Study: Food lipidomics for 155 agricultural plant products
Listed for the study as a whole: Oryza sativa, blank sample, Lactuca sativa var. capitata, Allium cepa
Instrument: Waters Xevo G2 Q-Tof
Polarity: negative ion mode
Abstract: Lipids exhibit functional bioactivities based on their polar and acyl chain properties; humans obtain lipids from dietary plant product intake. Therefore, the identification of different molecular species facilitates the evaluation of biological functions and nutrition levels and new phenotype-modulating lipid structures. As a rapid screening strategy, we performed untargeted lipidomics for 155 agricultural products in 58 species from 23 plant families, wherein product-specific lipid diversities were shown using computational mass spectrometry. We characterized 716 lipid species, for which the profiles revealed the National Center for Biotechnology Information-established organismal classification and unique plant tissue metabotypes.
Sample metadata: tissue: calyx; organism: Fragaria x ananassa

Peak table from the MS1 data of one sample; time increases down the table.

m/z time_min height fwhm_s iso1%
711.337 1.28 3.3e2 2 -
144.882 1.28 2.7e2 6 -
109.040 1.29 5.3e2 5 -
107.024 1.29 2.0e2 2 -
676.365 1.29 1.8e2 4 -
168.989 1.29 1.4e2 2 -
663.410 1.30 2.2e2 3 -
648.183 1.30 1.8e2 1 -
471.360 1.30 1.8e2 3 -
158.974 1.30 1.2e2 2 -
675.364 1.30 6.0e2 5 -
252.992 1.31 2.3e2 1 -
397.225 1.31 1.6e2 2 -
210.948 1.31 1.4e2 1 -
391.227 1.32 1.7e2 2 -
477.070 1.32 3.2e2 2 -
473.355 1.32 2.9e2 1 -
123.055 1.32 2.1e2 3 -
320.717 1.32 4.5e2 6 -
130.040 1.32 2.3e2 3 -
315.250 1.32 1.6e2 2 -
182.833 1.33 1.4e2 2 -
219.844 1.34 7.0e2 3 -
115.001 1.34 1.6e2 2 -
314.979 1.34 1.5e2 3 -
142.880 1.34 3.1e2 2 -
324.710 1.34 2.5e2 2 -
191.019 1.35 6.9e2 2 -
178.985 1.35 1.0e2 2 -
676.370 1.35 3.3e2 2 -
484.315 1.35 3.0e2 4 -
109.045 1.36 3.6e2 2 -
318.717 1.36 1.1e2 2 -
160.843 1.36 2.1e2 2 -
121.042 1.36 1.6e2 4 -
447.056 1.37 4.0e2 2 -
111.007 1.37 2.0e2 4 -
132.865 1.37 1.2e2 2 -
421.215 1.37 4.1e2 2 -
255.825 1.37 1.9e2 2 -
